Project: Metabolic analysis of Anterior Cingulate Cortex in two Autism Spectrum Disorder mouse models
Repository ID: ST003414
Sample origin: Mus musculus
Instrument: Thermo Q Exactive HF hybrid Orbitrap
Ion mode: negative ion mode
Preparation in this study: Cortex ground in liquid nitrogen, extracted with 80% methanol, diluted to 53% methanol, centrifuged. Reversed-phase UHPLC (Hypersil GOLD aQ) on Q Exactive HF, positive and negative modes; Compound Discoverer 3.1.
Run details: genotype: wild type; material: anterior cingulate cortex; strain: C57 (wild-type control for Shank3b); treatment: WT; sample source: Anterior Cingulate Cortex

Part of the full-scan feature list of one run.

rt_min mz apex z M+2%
12.24 1122.0475 2.9e5 - -
12.24 1121.8437 2.8e5 - -
12.24 938.2002 2.8e5 - -
12.24 882.6704 2.7e5 - -
12.24 1055.5373 2.7e5 - -
12.24 1206.4022 2.5e5 - -
12.24 307.1596 2.2e5 - -
12.24 996.6197 2.2e5 - -
12.24 986.6343 2.1e5 - -
12.24 1121.7788 2.1e5 3 -
12.24 888.4512 2.0e5 - -
12.24 801.3155 1.9e5 - -
12.24 1051.6056 1.9e5 - -
12.24 1118.2530 1.8e5 3 -
12.24 1118.4511 1.6e5 - -
12.24 764.7576 1.5e5 - -
12.24 201.1501 1.4e5 - -
12.24 882.5652 4.6e5 - -
12.24 931.5975 4.3e5 - -
12.24 935.0393 3.8e5 - -
12.24 993.3894 3.6e5 - -
12.24 1051.8562 3.4e5 - -
12.24 1051.7315 3.3e5 - -
12.24 1052.0431 3.3e5 - -
12.24 1048.4868 3.3e5 - -
12.24 1202.5519 3.1e5 - -
12.24 989.6873 3.0e5 - -
12.24 133.9242 2.9e5 - -
12.24 993.2710 2.8e5 - -
12.24 1051.6685 2.8e5 2 -
12.24 1055.4745 2.7e5 - -
12.24 990.2167 2.6e5 - -
12.24 803.8856 2.5e5 - -
12.24 1202.2645 2.5e5 - -
12.24 838.4379 2.5e5 - -
12.24 1206.5447 2.5e5 - -
12.24 986.5157 2.4e5 - -
12.24 115.9162 2.3e5 - -
12.24 798.5620 2.3e5 - -
12.24 156.9452 2.3e5 - -
12.24 246.0630 2.2e5 - -
12.24 1202.3362 2.2e5 - -
12.24 1122.3150 2.1e5 1 -
12.24 195.0268 2.1e5 - -
12.24 801.2690 2.1e5 - -
12.24 844.2800 1.9e5 - -
12.24 1206.3279 1.8e5 - -
12.24 1206.2595 1.6e5 2 -
12.24 1124.5111 1.6e5 - -
12.24 1055.1001 1.6e5 2 -
12.24 1052.2288 1.6e5 - -
12.24 311.0215 1.6e5 - -
12.24 934.5920 1.5e5 - -
12.24 801.0807 1.5e5 3 -
12.24 220.0358 1.4e5 - -
12.24 1294.9027 1.4e5 - -
12.24 126.9305 1.3e5 - -
12.24 130.9295 1.2e5 - -
12.24 1295.1322 1.1e5 - -
12.24 193.0308 1.0e5 - -
12.25 353.2343 4.9e5 - -
12.25 989.9806 4.6e5 - -
12.25 885.6670 4.5e5 - -
12.25 989.8628 4.3e5 - -
12.25 888.7701 3.9e5 - -
12.25 841.4824 3.9e5 - -
12.25 1048.4249 3.8e5 - -
12.25 885.5629 3.7e5 - -
12.25 882.7758 3.7e5 - -
12.25 885.8262 3.5e5 - -
12.25 838.4869 3.5e5 - -
12.25 421.1189 3.3e5 1 -
12.25 882.6186 3.2e5 - -
12.25 841.3337 3.1e5 - -
12.25 937.9222 3.0e5 3 -
12.25 938.0896 3.0e5 - -
12.25 986.4557 2.9e5 - -
12.25 888.6114 2.9e5 - -
12.25 989.7449 2.8e5 - -
12.25 798.6544 2.8e5 - -
12.25 986.5741 2.8e5 - -
12.25 988.9809 2.7e5 - -
12.25 888.7153 2.6e5 - -
12.25 882.8308 2.6e5 - -
12.25 838.6373 2.5e5 - -
12.25 1126.2413 2.4e5 - -
12.25 1054.2891 2.4e5 - -
12.25 1118.1850 2.4e5 - -
12.25 841.1331 2.3e5 - -
12.25 1048.3628 2.2e5 - -
12.25 379.2167 2.2e5 - -
12.25 844.1808 2.2e5 - -
12.25 882.8827 2.1e5 - -
12.25 1202.1214 2.1e5 - -
12.25 1048.1706 2.1e5 - -
12.25 937.8127 2.1e5 - -
12.25 1055.6640 2.0e5 - -
12.25 1206.1853 1.9e5 2 -
12.25 1198.2703 1.9e5 - -
12.25 884.6146 1.9e5 - -
12.25 1122.3778 1.7e5 - -
12.25 798.4149 1.7e5 - -
12.25 804.0298 1.6e5 - -
12.25 1050.9203 1.6e5 - -
12.25 803.7886 1.5e5 - -
12.25 1198.4843 1.5e5 - -
12.25 1206.1131 1.4e5 2 -
12.25 885.3529 1.4e5 - -
12.25 996.5012 1.4e5 - -
12.25 1118.3171 1.3e5 - -
12.26 216.0391 8.0e5 - -
12.26 217.0037 7.0e5 - -
12.26 885.7202 5.6e5 - -
12.26 934.8159 5.6e5 - -
12.26 934.8717 5.2e5 - -
12.26 934.9267 4.9e5 - -
12.26 115.9441 4.6e5 - -
12.26 941.1399 4.4e5 - -
12.26 885.7733 4.2e5 - -
12.26 990.0400 4.0e5 - -
12.26 931.7639 4.0e5 - -
12.26 931.8768 3.9e5 - -
12.26 841.2835 3.8e5 - -
12.26 885.5099 3.8e5 - -
12.26 938.0343 3.8e5 - -
12.26 841.2335 3.7e5 - -
12.26 885.8789 3.7e5 - -
12.26 1051.7926 3.6e5 - -
12.26 1051.9187 3.6e5 - -
12.26 937.9785 3.4e5 - -
12.26 1122.1792 3.3e5 - -
12.26 938.3695 3.2e5 - -
12.26 990.1577 3.1e5 - -
12.26 1125.8399 3.0e5 - -
12.26 1125.7733 3.0e5 - -
12.26 993.3302 3.0e5 - -
12.26 1125.9071 2.9e5 - -
12.26 1202.4104 2.9e5 - -
12.26 934.6493 2.8e5 2 -
12.26 882.7227 2.7e5 - -
12.26 990.0981 2.7e5 - -
12.26 115.9258 2.6e5 - -
12.26 838.3384 2.6e5 - -
12.26 798.4655 2.5e5 - -
12.26 1048.2998 2.4e5 - -
12.26 1052.1075 2.3e5 - -
12.26 941.2518 2.3e5 - -
12.26 844.0799 2.2e5 - -
12.26 101.9245 2.1e5 - -
12.26 116.9522 2.1e5 - -
12.26 1059.0343 2.0e5 - -
12.26 1299.2807 2.0e5 - -
12.26 267.0142 2.0e5 - -
12.26 1054.2253 1.9e5 - -
12.26 838.3868 1.8e5 - -
12.26 1125.6416 1.8e5 3 -
12.26 838.5868 1.7e5 - -
12.26 1407.5511 1.7e5 - -
12.26 252.9291 1.6e5 - -
12.26 1210.3250 1.4e5 - -
12.26 891.6584 1.4e5 - -
12.26 800.9835 1.3e5 - -
12.26 996.7952 1.3e5 - -
12.26 231.0511 8.6e5 - -
12.26 100.9263 8.5e5 - -
12.26 1051.9811 4.8e5 - -
12.26 841.3829 4.6e5 - -
12.26 115.9428 4.5e5 - -
12.26 989.9226 4.2e5 - -
12.26 175.0209 4.0e5 - -
12.26 174.0247 3.9e5 - -
12.26 931.9311 3.3e5 - -
12.26 931.7076 3.2e5 - -
12.26 1121.9795 3.2e5 - -
12.26 1055.2889 3.1e5 - -
12.26 934.7055 2.9e5 2 -
12.26 986.7519 2.9e5 - -
12.26 885.4574 2.8e5 - -
12.26 993.0958 2.8e5 - -
12.26 882.5127 2.7e5 - -
12.26 1206.4748 2.7e5 - -
12.26 841.1836 2.6e5 - -
12.26 844.1287 2.4e5 - -
12.26 993.1533 2.4e5 - -
12.26 1048.5463 2.4e5 - -
12.26 803.9325 2.3e5 - -
12.26 941.1975 2.3e5 - -
12.26 115.9166 2.3e5 - -
12.26 153.0160 2.2e5 - -
12.26 266.0178 2.2e5 - -
12.26 993.5073 2.1e5 - -
12.26 1202.4797 2.1e5 - -
12.26 230.0547 2.1e5 - -
12.26 1121.9118 2.0e5 3 -
12.26 993.0332 1.8e5 - -
12.26 1126.1751 1.8e5 - -
12.26 152.0196 1.8e5 - -
12.26 996.7371 1.8e5 - -
12.26 986.3983 1.8e5 - -
12.26 232.9760 1.7e5 - -
12.26 189.0366 1.7e5 - -
12.26 1126.1064 1.6e5 - -
12.26 188.0403 1.6e5 - -
12.26 132.0133 1.6e5 - -
12.26 993.6257 1.6e5 - -
12.26 201.9581 1.5e5 - -
12.26 938.4225 1.5e5 - -
12.26 245.0667 1.4e5 - -
12.26 986.3391 1.3e5 - -
12.26 986.8692 1.3e5 - -
12.26 203.0352 1.3e5 - -
12.26 221.0325 1.2e5 - -
12.26 192.0349 1.2e5 - -
12.26 215.0427 1.1e5 - -
12.26 114.9497 1.0e5 - -
12.27 931.8198 4.6e5 - -
12.27 173.9553 4.4e5 - -
12.27 1125.7073 3.8e5 - -
12.27 1055.4127 2.7e5 - -
12.27 376.2172 2.4e5 - -
12.27 993.4472 2.4e5 - -
12.27 194.0307 2.3e5 - -
12.27 1294.8254 2.1e5 - -
12.27 247.0593 1.9e5 - -
12.27 989.0431 1.9e5 - -
12.27 996.6772 1.8e5 - -
12.27 1118.3854 1.7e5 - -
12.27 1055.1629 1.7e5 - -
12.27 173.0284 1.6e5 - -
12.27 990.2770 1.5e5 - -
12.27 279.1279 1.5e5 - -
12.27 934.1496 1.3e5 - -
12.27 992.1542 1.3e5 - -
12.28 115.8979 4.2e5 - -
12.28 934.7599 3.6e5 - -
12.28 1048.2380 3.2e5 - -
12.28 801.2220 2.9e5 - -
12.28 297.0481 2.9e5 - -
12.28 1055.3503 2.8e5 - -
12.28 1126.0401 2.7e5 - -
12.28 1055.2256 2.5e5 2 -
12.28 988.9231 2.1e5 - -
12.28 937.2002 1.8e5 - -
12.28 1125.5739 1.7e5 - -
12.28 882.4590 1.7e5 - -
12.28 1202.0530 1.5e5 - -
12.28 941.3069 1.2e5 - -
12.29 1346.8969 2.8e5 2 -
12.29 936.9787 2.2e5 - -
12.29 933.8186 2.1e5 - -
12.29 1058.9082 1.9e5 - -
12.29 996.4417 1.7e5 - -
12.29 1346.6457 1.6e5 2 -
12.29 933.9267 1.4e5 - -
12.29 897.4275 1.4e5 3 -
12.29 277.0508 4.6e5 - -
12.29 115.9233 4.4e5 - -
12.29 234.0430 3.4e5 - -
12.29 116.9313 2.3e5 - -
12.29 177.0167 2.0e5 - -
12.29 274.0618 1.5e5 - -
12.29 155.0274 1.1e5 - -
12.29 165.0359 1.0e5 - -
12.30 275.0581 4.2e5 - -
12.30 887.8200 1.1e5 - -
12.31 244.9549 1.1e6 - -
12.31 213.1503 4.2e5 1 -
12.31 445.1882 3.9e5 1 -
12.31 290.0703 1.2e5 - -
12.32 258.9705 2.1e5 - -
12.32 116.9338 1.1e5 - -
12.33 243.9586 8.1e5 - -
12.33 115.9162 1.6e5 - -
12.33 160.9726 1.2e5 - -
12.34 160.9392 3.4e5 - -
12.34 245.9548 1.9e5 - -
12.34 169.1240 1.6e5 - -
12.34 242.9621 2.3e5 - -
12.34 246.9508 1.1e5 - -
12.35 312.2553 1.2e5 - -
12.35 287.2236 3.4e5 1 -
12.36 329.2344 2.0e5 1 -
12.36 115.9270 1.6e5 - -
12.37 241.1816 2.4e5 1 -
12.38 229.9430 9.2e5 - -
12.38 277.1816 2.9e5 1 -
12.38 228.9465 2.8e5 - -
12.38 285.2079 7.6e5 1 -
12.39 327.1645 3.1e5 1 -
12.39 231.9394 2.3e5 - -
12.39 115.9165 1.7e5 - -
12.39 116.9072 1.4e5 - -
12.39 466.0918 1.1e5 2 -
12.40 219.1397 2.7e5 - -
12.40 116.9318 2.4e5 - -
12.41 115.9443 3.3e5 - -
12.44 215.1659 4.4e5 1 -
12.44 473.2200 3.0e5 1 -
12.44 243.1972 2.7e5 1 -
12.44 375.2188 1.1e5 - -
12.45 339.1644 5.2e5 1 -
12.45 116.9530 1.3e5 - -
12.47 297.2079 1.6e5 - -
12.47 227.1660 1.5e5 - -
12.48 358.2972 6.7e5 1 -
12.48 323.2238 3.2e5 1 -
12.48 211.1346 1.9e5 - -
12.50 331.2500 2.3e5 - -
12.50 285.1269 1.6e5 - -
12.51 351.2186 6.6e5 1 -
12.51 115.8998 2.4e5 - -
12.51 116.9073 1.3e5 - -
12.52 1473.5025 3.6e5 1 -
12.53 1473.2528 2.6e5 2 -
12.53 1474.0041 2.2e5 - -
12.53 1178.3974 1.1e5 - -
12.53 309.2081 3.0e5 - -
12.53 241.1816 2.6e5 1 -
12.53 116.9058 2.0e5 - -
12.54 277.1452 4.6e5 1 -
12.54 1473.0018 1.9e5 - -
12.55 315.1974 3.4e5 1 -
12.56 333.2081 2.9e5 1 -
12.56 415.2650 2.0e5 1 -
12.56 255.1973 3.2e5 1 -
12.56 785.1745 1.3e5 - -
12.57 115.9234 3.4e5 - -
12.58 267.1972 2.4e5 - -
12.58 268.1925 4.0e5 1 -
12.58 373.0458 1.2e5 - -
12.60 263.1329 3.2e5 - -
12.61 311.2237 7.9e5 - -
12.61 353.2343 1.3e5 - -
12.62 243.1972 1.2e5 - -
12.62 337.2393 1.1e5 - -
12.63 269.1765 1.5e5 - -
12.63 312.2273 1.5e5 - -
12.63 297.1174 3.2e5 1 -
12.63 287.2235 2.4e5 1 -
12.64 390.2409 2.4e5 1 -
12.65 349.2029 4.4e5 1 -
12.65 277.1815 2.4e5 - -
12.66 447.1357 2.3e5 - -
12.66 331.2498 1.2e5 - -
12.67 183.1395 4.6e5 1 -
12.67 116.9527 1.8e5 - -
12.67 229.1815 1.5e5 - -
12.68 260.8612 5.0e5 - -
12.68 459.2057 4.0e5 1 -
12.68 218.8528 3.7e5 - -
12.68 115.8991 3.5e5 - -
12.68 118.3054 3.1e5 - -
12.68 513.1238 1.5e5 1 -
12.68 343.8841 1.5e5 - -
12.68 539.1201 1.5e5 - -
12.68 327.2185 1.2e5 - -
12.68 583.1271 1.2e5 - -
12.68 118.3081 1.1e5 - -
12.68 127.0153 1.1e5 - -
12.68 639.0463 1.1e5 - -
12.69 140.9310 2.0e5 - -
12.69 259.8650 1.7e5 - -
12.69 160.8983 1.2e5 - -
12.69 613.0488 1.0e5 - -
12.71 375.0223 1.2e5 - -
12.71 281.1434 1.3e5 - -
12.73 242.8506 3.7e5 - -
12.73 115.8992 3.1e5 - -
12.74 370.2607 5.5e5 1 -
12.74 160.9392 2.5e5 - -
12.74 407.2815 1.8e5 1 -
12.74 314.9398 9.1e5 1 94
12.74 241.1816 4.4e5 1 -
12.75 318.9338 2.6e5 - -
12.75 116.9515 1.9e5 - -
12.75 325.2393 1.3e5 - -
12.75 115.9239 3.3e5 - -
12.75 380.2817 1.3e5 - -
12.76 415.2649 1.7e5 - -
12.76 879.4159 1.3e5 - -
12.76 879.8452 2.1e5 - -
12.76 255.1973 1.7e5 - -
12.76 769.4882 1.5e5 - -
12.77 304.9110 2.0e5 - -
12.77 879.7022 1.9e5 - -
12.77 332.9317 1.5e5 - -
12.77 880.1305 1.1e5 - -
12.77 350.8978 1.1e6 1 47
12.77 341.1801 3.6e5 - -
12.77 115.9428 3.0e5 - -
12.77 306.9080 2.5e5 - -
12.77 879.9879 2.4e5 - -
12.77 333.2083 2.0e5 1 -
12.77 879.5595 1.8e5 - -
12.77 243.1972 1.6e5 - -
12.77 234.8205 1.3e5 - -
12.77 308.9052 1.0e5 - -
12.78 330.9346 1.4e5 - -
12.78 1232.1854 1.3e5 - -
12.78 769.7384 1.3e5 - -
